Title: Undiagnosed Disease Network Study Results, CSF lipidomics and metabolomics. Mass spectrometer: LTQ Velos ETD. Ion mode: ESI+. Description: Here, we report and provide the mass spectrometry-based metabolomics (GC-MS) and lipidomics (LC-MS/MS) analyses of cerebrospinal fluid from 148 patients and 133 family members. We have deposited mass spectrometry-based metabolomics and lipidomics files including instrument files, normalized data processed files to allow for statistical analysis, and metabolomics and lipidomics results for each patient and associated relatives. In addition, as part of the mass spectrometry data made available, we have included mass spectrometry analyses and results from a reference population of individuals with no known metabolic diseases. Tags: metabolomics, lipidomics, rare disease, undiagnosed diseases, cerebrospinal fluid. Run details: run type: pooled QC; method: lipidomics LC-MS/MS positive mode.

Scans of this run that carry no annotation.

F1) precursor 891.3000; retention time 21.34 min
up to 15%: 173.8310	252.2167	281.2479	311.2939	403.1412	415.1168	432.9293	655.8693	721.1210	735.4385
15 to 50%: 284.2662	310.2813
over 50%: 283.2633	309.2787

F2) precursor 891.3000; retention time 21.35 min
up to 15%: 281.1327	311.2803	668.9838	670.2000	728.5197	759.5761	803.0135	805.5652	831.6091	833.6952	872.7740
15 to 50%: 310.3633
over 50%: 283.2097	309.2545

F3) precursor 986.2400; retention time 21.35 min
up to 15%: 877.2543	900.5005	901.5802	928.6107	935.1862	949.6709	968.4713	974.5866
15 to 50%: 773.0790	789.0680	878.4163	951.1962	969.1759
over 50%: 879.1295

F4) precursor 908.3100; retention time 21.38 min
up to 15%: 371.1930	429.1526	431.1740	445.1319	447.2042	503.0596	504.0621	579.1122
15 to 50%: 355.1015	356.0937	357.1017	505.1517	816.6089
over 50%: 817.2645

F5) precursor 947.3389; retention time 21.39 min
15 to 50%: 768.6826	826.4311	829.6165	862.6313	886.6639	887.5236	889.7251	891.3975	894.6253	911.4628	928.8128	930.7708
over 50%: 861.7132	896.5564

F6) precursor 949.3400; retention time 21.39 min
up to 15%: 664.2799	769.5247	771.0902	838.4657	888.6895
15 to 50%: 506.3976	768.7694	845.2085	863.6165	864.7781	889.7896	890.6714	931.8331
over 50%: 933.1729

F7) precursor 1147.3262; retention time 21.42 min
up to 15%: 267.0461	341.0887	341.9212	355.9910	371.9696	445.1381	446.1010	503.0489	504.0981
15 to 50%: 355.1122	429.0891	430.0889	1110.6703
over 50%: 1112.0350

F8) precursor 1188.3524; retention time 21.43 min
up to 15%: 1086.4397
15 to 50%: 736.0271	840.8527	1106.9712	1159.9133
over 50%: 375.0558	449.1649	743.9095	984.6426	1053.1740	1101.2393

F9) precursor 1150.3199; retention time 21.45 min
up to 15%: 342.0634	356.0983	371.1689	429.0862	430.0240	503.2032	504.0395	505.1302	578.0542
15 to 50%: 355.0112	356.9745	431.1158	1114.3776
over 50%: 1115.2820

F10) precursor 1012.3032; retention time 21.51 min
up to 15%: 207.0324	221.0845	223.0637	225.0430	429.0888
15 to 50%: 149.0451	266.9993	285.0097	299.0622	359.0288
over 50%: 237.0794	281.0513	341.0180	355.0704

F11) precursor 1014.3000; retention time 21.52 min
15 to 50%: 149.0450	238.0794	266.9995	285.0097	299.0621	342.0175	343.0162	356.0707	357.0679	359.0285
over 50%: 237.0795	281.0516	341.0180	355.0701

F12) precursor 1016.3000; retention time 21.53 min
up to 15%: 280.9930	355.0239	357.0339	429.0170	432.1075	504.0797	506.0742	507.1169	965.4844
15 to 50%: 430.0547	431.0609	505.0674	981.2223
over 50%: 966.9863

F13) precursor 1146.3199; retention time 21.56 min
up to 15%: 281.0652	299.0553	371.2580	577.1968	863.4766	1095.1550	1109.3760
15 to 50%: 341.1664	429.1509	445.0674	503.1725
over 50%: 355.1636	1110.7339	1111.4762

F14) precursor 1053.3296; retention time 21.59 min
15 to 50%: 415.1110	686.3251	753.2320	885.1863
over 50%: 951.9529	1019.3101	1036.7241

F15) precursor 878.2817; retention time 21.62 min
up to 15%: 311.1149	607.1837	828.4155
15 to 50%: 237.0822
over 50%: 829.2726

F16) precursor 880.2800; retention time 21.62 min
up to 15%: 163.0604	207.0689	223.0636	311.0983
15 to 50%: 238.0800	239.0760
over 50%: 237.0793

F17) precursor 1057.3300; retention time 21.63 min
15 to 50%: 268.8850	281.3384	578.2018	848.0939	939.5352	941.2402	956.5124	1009.5091	1039.7461
over 50%: 794.7311	997.6506	999.9937	1005.5245	1011.3590

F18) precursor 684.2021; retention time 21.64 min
up to 15%: 147.0657	207.0326	266.9991	285.0098	299.0620
15 to 50%: 149.0449	221.0845	225.0431	281.0512	400.9849	429.0887
over 50%: 341.0179	355.0703	359.0287

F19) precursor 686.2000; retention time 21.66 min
15 to 50%: 149.0449	225.0432	281.0512	356.0706	359.0287	360.0292	361.0263	431.0875
over 50%: 221.0845	341.0179	342.0182	343.0157	355.0703	357.0680

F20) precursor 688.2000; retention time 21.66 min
15 to 50%: 149.0449	221.0844	223.0802	341.0176	342.0181	344.0154	345.0141	356.0706	358.0677	361.0260	362.0266	431.0868
over 50%: 343.0155	357.0677

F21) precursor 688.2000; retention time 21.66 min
up to 15%: 341.0081	343.0204	344.0231	345.0796	355.0847	356.0764	358.0435	359.0783
15 to 50%: 357.0620	429.1049	430.1263
over 50%: 431.0958	432.1009	433.0728

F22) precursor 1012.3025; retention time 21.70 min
up to 15%: 519.0963	956.5859	976.4427
15 to 50%: 281.0488	341.0771	355.0722	371.1217	445.1789	955.5688	962.5302	977.2946
over 50%: 429.0952	503.0914	963.2962

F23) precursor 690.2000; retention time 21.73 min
15 to 50%: 149.0451	223.0807	227.0399	346.0131	357.0683	358.0678	362.0261	433.0851
over 50%: 343.0154	344.0157	345.0136	359.0646	361.0266	363.0238

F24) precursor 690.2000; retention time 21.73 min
up to 15%: 343.0342	344.0117	345.0303	357.0774	358.0508	360.0460	361.0806	430.2169
15 to 50%: 359.0913	431.1226	432.1223	435.0771
over 50%: 433.1089	434.1206

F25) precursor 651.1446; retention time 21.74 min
15 to 50%: 281.0461	290.8542	563.1982	590.7014	591.5183	593.0046	614.8404	622.9560	633.4341	634.4075
over 50%: 221.1196	355.0638	429.0693	489.0356

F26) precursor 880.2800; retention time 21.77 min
up to 15%: 163.0604	207.0689	223.0632	311.0976	313.0933
15 to 50%: 238.0800	239.0762
over 50%: 237.0793

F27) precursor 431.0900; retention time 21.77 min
up to 15%: 147.0658	149.0623	150.0438	151.0416	225.0427	326.9840	342.0180	359.0289	360.0287	431.0880
15 to 50%: 149.0450	341.0175	361.0262
over 50%: 343.0155

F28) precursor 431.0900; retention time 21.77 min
up to 15%: 342.0078	343.7175	361.0052
15 to 50%: 340.9893
over 50%: 342.9988

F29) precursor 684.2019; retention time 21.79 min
up to 15%: 147.0658	207.0326	239.0951	266.9991	285.0099	400.9849
15 to 50%: 149.0450	221.0845	225.0432	281.0512	359.0287	429.0887
over 50%: 341.0179	355.0703

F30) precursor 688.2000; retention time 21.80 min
up to 15%: 342.1050	343.0128	344.0142	345.0598	355.0204	356.0806	358.0761	359.0714
15 to 50%: 357.0637	429.0707	430.1132
over 50%: 431.0499	432.0761	433.0528

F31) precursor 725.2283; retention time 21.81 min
up to 15%: 213.0957	311.3125	487.3740	544.6447	561.6449	562.7146	609.4465	681.6544	682.5562	707.6359	708.4127
15 to 50%: 579.5770
over 50%: 601.5338

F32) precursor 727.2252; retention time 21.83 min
15 to 50%: 130.9503	248.1277	273.9132	321.3470	328.3330	580.5391	648.2700	649.4506	652.5157	653.8237	669.1426	682.2858	691.8092
over 50%: 146.9820

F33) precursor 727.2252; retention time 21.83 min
up to 15%: 471.1531	563.6376	580.6315	581.4946	592.8016	667.6505	669.3531	683.5671	692.6345	709.7202
15 to 50%: 601.5115	603.5690	710.6021
over 50%: 602.5312

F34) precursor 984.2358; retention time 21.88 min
15 to 50%: 146.9811	149.0450	223.0629	266.9991	281.0510	285.0100	299.0618	342.0191	343.0127	356.0705	357.0669	359.0273
over 50%: 341.0179	355.0699

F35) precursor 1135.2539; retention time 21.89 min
15 to 50%: 784.1893	787.7457	826.7578	1020.6160	1049.8574	1102.7191
over 50%: 725.8530	785.1311	921.3130	994.9937	1051.5786	1077.1312	1078.3197	1100.8855

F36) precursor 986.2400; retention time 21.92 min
15 to 50%: 283.1096	356.1905	357.1055	371.2014	372.0927	373.1243	447.1664	868.6284	877.9738	927.7113	935.1693	951.2248	969.0181
over 50%: 879.2218

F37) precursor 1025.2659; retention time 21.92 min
15 to 50%: 771.6138	772.5141	881.8015	965.5959	966.6821	967.5854	987.9967
over 50%: 784.5565	810.7411	937.0567	939.7641	940.5801	943.5156	1008.5391

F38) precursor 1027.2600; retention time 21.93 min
15 to 50%: 812.7115	868.4673	895.7121	942.7543	945.6560	969.6436	1009.5728
over 50%: 810.7200	811.7496	944.6519	966.6051	967.6388	968.6458	997.7964

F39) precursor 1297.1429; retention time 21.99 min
up to 15%: 1161.0254	1174.0806	1190.9329	1248.3682	1281.0189
15 to 50%: 1175.0125	1249.0283	1262.4436	1264.9558
over 50%: 1263.0978

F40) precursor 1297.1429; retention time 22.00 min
up to 15%: 1160.0017	1173.2435	1190.1212	1247.5682	1263.0919	1264.0643	1280.0841
15 to 50%: 1174.1212	1248.2264
over 50%: 1262.0504

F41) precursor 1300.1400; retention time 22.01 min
up to 15%: 1162.9965	1176.1877	1177.0593	1263.6649	1265.9131	1282.4441	1283.1346
15 to 50%: 1250.9633	1266.9906
over 50%: 1265.0326

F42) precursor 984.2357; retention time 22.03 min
15 to 50%: 147.0647	149.0462	223.0625	266.9994	285.0112	299.0618	342.0176	359.0296	668.9518
over 50%: 281.0506	341.0159	355.0714	356.0699	357.0688

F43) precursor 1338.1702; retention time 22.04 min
up to 15%: 811.6633	813.1766	826.5283	888.4463	1055.5078	1088.8280	1136.2866	1223.7418	1278.4106	1281.8654
15 to 50%: 980.4875	1254.5977	1280.1571
over 50%: 1251.0720

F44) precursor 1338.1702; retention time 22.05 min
15 to 50%: 752.7558	810.7443	990.3367	1008.4988	1162.0485	1174.2448	1176.2977	1178.1135	1280.6473	1293.8143	1305.5980	1307.2329
over 50%: 1249.8987	1252.9991

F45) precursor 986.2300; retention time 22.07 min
up to 15%: 810.6503	859.4355	860.3547	862.3063	863.2497	877.4327
15 to 50%: 846.9657	861.2133
over 50%: 879.0233

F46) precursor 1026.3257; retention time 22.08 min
up to 15%: 221.0836	223.0636
15 to 50%: 149.0451	225.0430	266.9987	282.0520	285.0099	299.0607	342.0180	359.0293
over 50%: 281.0514	341.0175	355.0705	356.0714

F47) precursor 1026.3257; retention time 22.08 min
up to 15%: 147.0660	221.0842	223.0635	415.0378	429.0872
15 to 50%: 149.0449	225.0428	266.9990	281.0511	285.0096	299.0615	359.0286
over 50%: 341.0176	355.0701

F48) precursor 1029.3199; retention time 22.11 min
up to 15%: 357.0784	432.1292
15 to 50%: 281.0651	355.0530	356.0400	429.0948	430.0566	431.0416	503.0627	504.0582	505.1129	506.0578	965.1816
over 50%: 966.1965

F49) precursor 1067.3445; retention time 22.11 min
15 to 50%: 637.1962	752.7068	783.4852	834.8107	905.3818	948.9286	951.6320	981.7194	982.4005	1007.3346	1024.5580	1058.8790
over 50%: 991.7234	1048.9305

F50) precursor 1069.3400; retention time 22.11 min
15 to 50%: 355.3786	822.5491	835.6955	951.6219	1009.4288	1011.9604	1032.5839
over 50%: 772.7463	781.8091	927.7599	935.8051	984.8818	1010.8576	1039.7761

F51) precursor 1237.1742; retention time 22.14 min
up to 15%: 1027.0490	1100.2491	1131.1241	1187.6295	1201.9109	1204.4227	1220.2931
15 to 50%: 1101.0208	1115.0562	1205.0768	1220.9716
over 50%: 1188.9972	1203.0612

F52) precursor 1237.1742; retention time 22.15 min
up to 15%: 1011.9243	1026.0490	1099.0712	1113.3358	1130.0085	1188.6511
15 to 50%: 1099.9847	1113.9996	1201.5409	1202.1769	1203.8673	1220.0226
over 50%: 1187.9141

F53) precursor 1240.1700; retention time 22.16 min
up to 15%: 1026.8967	1029.0066	1101.0175	1102.0212	1133.0355	1204.3783	1206.1393	1222.1295	1223.0714
15 to 50%: 1102.9503	1116.9490	1207.0189
over 50%: 1190.9091	1205.0532

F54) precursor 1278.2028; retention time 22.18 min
15 to 50%: 725.0175	886.7726	1028.9307	1042.3326	1167.1216	1191.1361	1194.4302	1216.2214	1219.2317	1219.8636	1235.7310	1242.3497
over 50%: 1221.6963	1262.1458

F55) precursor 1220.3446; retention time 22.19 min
up to 15%: 281.0562	341.0284	342.0858	356.0015	371.1420	430.0409	578.1961	1184.3262	1185.0062
15 to 50%: 355.0282	429.0713	503.0472	504.0849
over 50%: 1186.0774

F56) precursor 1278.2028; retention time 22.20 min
up to 15%: 961.3541	981.1884	1055.7563	1101.3621	1175.1047	1188.3932	1219.8992	1238.8694	1246.5176
15 to 50%: 1189.5082	1220.8541	1241.9523	1261.2297
over 50%: 1278.2129

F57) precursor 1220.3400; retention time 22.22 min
up to 15%: 281.1051	325.0572	341.1058	371.0669	445.1602	577.1279	963.2357	1169.2008	1183.0104	1184.0453
15 to 50%: 355.0513	429.1443	503.0974
over 50%: 1185.2159

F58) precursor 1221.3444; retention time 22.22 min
up to 15%: 281.0147	341.0527	342.0166	354.9862	430.0904	431.1817	432.2297	503.1099	504.3311	1186.9900	1188.7026
15 to 50%: 356.0685	428.9694
over 50%: 1188.0615

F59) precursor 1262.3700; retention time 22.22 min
up to 15%: 745.2283	819.2402	1085.1218	1087.0105	1098.9796
15 to 50%: 375.0615	475.1804	911.2967	952.9623	1012.9536	1041.2809	1172.9044
over 50%: 1100.9800	1175.0840

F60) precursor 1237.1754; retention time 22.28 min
up to 15%: 1027.1904	1100.3640	1114.3241	1129.3475	1188.3873	1220.5254
15 to 50%: 1101.0803	1115.1426	1130.4153	1203.0464	1205.1033	1221.1672
over 50%: 1131.1011	1189.0933

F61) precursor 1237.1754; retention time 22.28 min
up to 15%: 1026.0405	1099.0425	1113.0603	1129.1702	1187.0632	1219.4075	1221.1583
15 to 50%: 1100.0906	1114.0331	1202.0098	1203.9412	1220.0914
over 50%: 1130.0591	1188.0537

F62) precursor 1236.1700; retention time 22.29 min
up to 15%: 965.0158	1010.8537	1024.9474	1112.4203	1128.3397	1219.7590
15 to 50%: 1098.9274	1113.0995	1186.3733	1200.9402	1202.8636	1218.8999
over 50%: 1129.0948	1187.0039

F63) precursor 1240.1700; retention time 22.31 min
up to 15%: 1028.8788	1101.0140	1102.2020	1116.0642	1131.0790
15 to 50%: 1103.0046	1117.0001	1132.1371	1204.9402	1207.0974	1222.3641	1223.0714
over 50%: 1133.0690	1190.9893

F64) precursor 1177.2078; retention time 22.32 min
up to 15%: 953.0262	966.0319	1039.3000	1040.1915	1070.7827	1143.3016	1159.8942
15 to 50%: 967.0783	1041.1788	1055.1547	1128.5294	1144.9609
over 50%: 1129.1501	1161.2557

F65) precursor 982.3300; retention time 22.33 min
up to 15%: 281.0563	341.0375	504.1213	505.0671	653.1683	728.4822	889.8372
15 to 50%: 355.0671	356.0830	357.0524	429.0948	430.0601	431.0947
over 50%: 891.1269

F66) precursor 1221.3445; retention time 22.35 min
up to 15%: 281.1808	503.9919	521.2531	888.5374	1140.1367	1184.3029
15 to 50%: 355.1299	355.9739	429.0194	430.0762	430.9549	502.9415	1185.3809
over 50%: 1187.1559

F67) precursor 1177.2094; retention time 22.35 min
up to 15%: 951.9201	964.9787	966.0229	1039.0707	1070.1024	1142.0386	1142.8049	1159.1833
15 to 50%: 1054.0874	1127.3434	1144.1276
over 50%: 1040.0857	1128.1002	1160.0505

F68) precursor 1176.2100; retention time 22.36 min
up to 15%: 951.0524	965.0083	1053.6958	1069.1388	1087.9514	1091.3176	1141.0520	1142.3297	1157.7632
15 to 50%: 1038.9664	1052.9215	1143.1427	1158.9830
over 50%: 1127.0107

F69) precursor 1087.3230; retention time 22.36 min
up to 15%: 250.9638	280.9745	283.0334	341.8862	429.0585	430.0283	1022.1876
15 to 50%: 355.0794	431.0868	445.3066	505.1572	1037.9355	1053.3627
over 50%: 1039.1221

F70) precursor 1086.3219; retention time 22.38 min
15 to 50%: 326.1223	341.2087	342.0493	429.3002	430.1232	504.1262	1068.9502
over 50%: 266.8933	355.1249	503.1655	1036.9817	1037.8624	1038.4769	1052.3604

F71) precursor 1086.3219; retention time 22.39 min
up to 15%: 267.1553	649.7524	729.4808	815.3408	1050.6038	1051.3586
15 to 50%: 280.9849	371.1217	429.0694	577.0194	1036.4130
over 50%: 355.0817	503.2188	1037.2600

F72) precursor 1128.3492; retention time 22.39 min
up to 15%: 429.1163	481.1501	1066.6136	1068.1876
15 to 50%: 407.3118	505.2546	745.2504	967.1116	1069.7185	1099.4521	1113.1935
over 50%: 1041.0975

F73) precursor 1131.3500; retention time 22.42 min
15 to 50%: 505.4490	769.5014	967.3383	1043.0878	1087.6858
over 50%: 355.1745	461.1845	729.8353	879.9374	969.8019	1049.9176	1073.5328	1081.7144	1089.3574

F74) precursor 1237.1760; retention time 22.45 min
up to 15%: 1012.9603	1027.1084	1100.0610	1114.0538	1131.2307	1202.4797	1205.7166	1219.7271
15 to 50%: 1101.1567	1115.2166	1203.2015	1204.9774
over 50%: 1189.0228	1221.0928

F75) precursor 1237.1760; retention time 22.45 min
up to 15%: 1011.9280	1025.3015	1025.9851	1099.0831	1113.3617	1130.0546	1186.8556	1203.2240
15 to 50%: 1100.0040	1113.9989	1202.0184	1204.0851
over 50%: 1187.9865	1219.9348

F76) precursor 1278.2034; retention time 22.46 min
15 to 50%: 353.0194	894.9890	912.7433	1103.1427	1117.3365	1219.8646	1228.0568	1261.0098	1263.5468
over 50%: 695.4757	995.4598	1190.8123	1194.0494	1221.8340

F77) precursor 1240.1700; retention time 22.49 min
up to 15%: 1029.0837	1102.1207	1116.4017	1132.9840	1206.0977
15 to 50%: 1103.0571	1117.2875	1190.5413	1204.5994	1205.1998	1222.4806
over 50%: 1191.1982	1207.1422	1223.1943

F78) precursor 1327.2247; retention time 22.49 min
up to 15%: 1114.2814	1202.2782	1292.3896
15 to 50%: 1101.1405	1115.1760	1175.1315	1203.1735	1205.2085	1221.0548	1263.2684	1276.4507
over 50%: 1189.1384	1277.2073	1293.2817

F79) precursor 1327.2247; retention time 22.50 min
up to 15%: 1099.1948	1100.0472	1130.1223	1173.6989	1262.1411
15 to 50%: 1113.8861	1202.1249	1204.2013	1220.0850	1275.5798	1291.4673	1292.1975
over 50%: 1187.9712	1276.2515

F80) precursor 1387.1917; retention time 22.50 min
up to 15%: 1161.0771	1190.1887	1191.0759	1247.3566	1263.1975	1280.3579	1335.9344	1352.1777
15 to 50%: 1174.9651	1265.1421	1281.1110	1353.0696
over 50%: 1248.9991	1337.0956

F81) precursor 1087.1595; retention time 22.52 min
up to 15%: 966.4412	967.0728	1053.3824	1055.6219	1060.6930
over 50%: 1054.8987	1071.0331

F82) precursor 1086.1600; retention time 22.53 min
up to 15%: 891.0088	965.0395	997.8931	1029.3976	1037.0085
15 to 50%: 1052.4613	1068.4674
over 50%: 1053.1224	1069.0863

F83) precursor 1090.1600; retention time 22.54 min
up to 15%: 800.6851	962.4527	968.8563	971.8862	1001.9990	1030.5005	1032.4906	1045.4738	1074.0664	1075.8842
15 to 50%: 1056.3837	1072.3865
over 50%: 1057.0101	1073.1527

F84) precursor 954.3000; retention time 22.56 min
up to 15%: 163.0605	207.0692	223.0638	311.0983
15 to 50%: 238.0800	239.0760
over 50%: 237.0794

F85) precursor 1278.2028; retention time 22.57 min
15 to 50%: 431.0906	685.0164	696.6116	807.2679	1105.5450	1116.1527	1153.8931	1192.8278	1225.2202	1227.7258	1260.1171
over 50%: 1102.0063	1188.8685	1190.0216

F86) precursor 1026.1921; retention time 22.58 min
15 to 50%: 147.0658	225.0430	400.9855	460.9518	534.9702	535.9713	594.9365	595.9383	655.9047	728.9235	743.9752
over 50%: 149.0450	221.0845	729.9230

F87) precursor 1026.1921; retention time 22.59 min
up to 15%: 905.0139	992.4571	994.7085	1009.4126	1010.1113
15 to 50%: 906.0342
over 50%: 993.9276

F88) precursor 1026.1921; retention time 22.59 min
15 to 50%: 147.0658	281.0514	341.0179	400.9850	460.9518	534.9705	594.9373	608.9908	654.9044	668.9567	742.9749
over 50%: 149.0449	221.0845	728.9234

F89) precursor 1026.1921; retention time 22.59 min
up to 15%: 831.1819	991.7247
15 to 50%: 905.0295	1009.0679
over 50%: 993.0740

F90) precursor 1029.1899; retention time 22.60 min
up to 15%: 907.0759	994.5086	996.6838	1011.3781
15 to 50%: 908.0446	1012.1175
over 50%: 995.9554

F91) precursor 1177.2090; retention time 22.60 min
up to 15%: 952.9943	966.1281	967.0148	1040.0613	1054.3406	1055.0670	1070.9510	1128.3152	1141.7938
15 to 50%: 1040.9689	1129.0453	1145.0349
over 50%: 1143.0034	1160.8885
